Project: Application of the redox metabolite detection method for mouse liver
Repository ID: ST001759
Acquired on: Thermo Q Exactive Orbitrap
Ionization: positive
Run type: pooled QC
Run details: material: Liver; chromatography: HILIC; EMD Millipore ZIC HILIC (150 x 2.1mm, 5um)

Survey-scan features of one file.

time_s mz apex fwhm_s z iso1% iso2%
108 576.465 2.3e5 9 - - -
108 84.946 1.9e5 15 - - -
108 84.945 1.6e5 18 - - -
108 92.283 1.1e5 9 - - -
108 85.057 8.4e4 9 - - -
108 82.279 7.9e4 10 - - -
108 313.273 7.6e4 6 - - -
109 792.588 2.7e5 15 - - -
109 860.613 2.6e5 15 1 46 -
109 371.101 1.6e5 15 - - -
109 818.604 1.5e5 13 - - -
109 724.527 1.3e5 18 - - -
109 92.285 9.6e4 12 - - -
109 82.279 9.0e4 9 - - -
109 880.585 8.4e4 7 - - -
111 759.499 2.7e5 16 - - -
111 92.733 2.5e5 15 - - -
111 92.509 2.5e5 15 - - -
111 86.726 2.4e5 15 - - -
111 788.520 2.3e5 10 - - -
111 92.507 2.3e5 13 - - -
111 746.604 2.1e5 33 - - -
111 90.178 2.0e5 24 - - -
111 90.176 1.9e5 22 - - -
111 858.597 1.7e5 12 - - -
111 758.220 1.6e5 22 - - -
111 714.505 1.6e5 21 - - -
111 774.562 1.4e5 12 - - -
111 89.394 1.3e5 15 - - -
111 92.620 1.3e5 18 - - -
111 92.843 1.3e5 19 - - -
111 89.393 1.2e5 13 - - -
111 201.641 1.2e5 15 - - -
111 822.561 1.2e5 13 - - -
111 512.415 1.2e5 16 - - -
111 92.619 1.2e5 16 - - -
111 85.393 9.6e4 16 - - -
111 195.641 9.1e4 15 - - -
111 489.357 9.1e4 9 - - -
111 90.289 7.6e4 12 - - -
112 706.538 2.7e5 16 - - -
112 86.728 2.5e5 15 - - -
112 87.285 2.3e5 19 - - -
112 684.201 2.0e5 12 1 63 -
112 92.731 1.7e5 21 - - -
112 189.641 1.6e5 15 - - -
112 798.563 1.3e5 10 - - -
112 862.625 1.3e5 9 - - -
112 468.389 1.2e5 10 - - -
114 87.511 2.6e5 24 - - -
114 87.174 2.5e5 19 - - -
114 269.226 2.4e5 36 - - -
114 800.613 2.2e5 19 - - -
114 87.509 2.1e5 24 - - -
114 81.394 1.9e5 19 - - -
114 81.393 1.7e5 19 - - -
114 92.844 1.2e5 18 - - -
114 84.732 1.2e5 19 - - -
114 89.952 1.2e5 21 - - -
114 84.730 1.0e5 19 - - -
114 184.077 6.4e4 16 - - -
115 795.571 2.4e5 13 - - -
115 802.536 1.5e5 12 - - -
115 720.551 1.3e5 16 - - -
115 784.656 1.3e5 10 - - -
115 752.519 1.1e5 22 - - -
115 81.504 1.1e5 15 - - -
115 747.608 1.1e5 16 - - -
115 81.506 9.9e4 13 - - -
117 764.594 2.5e5 9 - - -
117 650.437 2.1e5 13 1 49 -
117 701.558 1.9e5 18 - - -
117 570.281 1.4e5 7 - - -
117 824.614 1.3e5 16 - - -
117 766.573 1.2e5 10 - - -
117 748.577 1.1e5 13 - - -
117 85.394 1.0e5 16 - - -
117 336.310 8.6e4 15 - - -
117 87.621 7.7e4 16 - - -
118 759.629 2.1e5 18 - - -
118 369.351 1.8e5 13 - - -
118 317.211 1.5e5 7 - - -
118 546.283 1.4e5 9 - - -
118 403.305 1.3e5 22 - - -
118 78.174 1.0e5 10 - - -
118 81.617 8.8e4 15 - - -
118 78.173 8.0e4 15 - - -
120 456.404 1.7e5 18 - - -
120 455.392 1.7e5 24 - - -
120 339.253 1.7e5 10 - - -
120 548.371 1.7e5 10 - - -
120 418.316 1.1e5 10 - - -
120 555.293 1.1e5 9 - - -
120 120.055 8.9e4 9 - - -
120 239.149 8.3e4 10 - - -
121 550.386 2.2e5 16 - - -
121 482.420 1.5e5 10 - - -
121 236.222 1.2e5 13 - - -
123 570.354 2.5e5 10 - - -
123 620.436 1.6e5 16 - - -
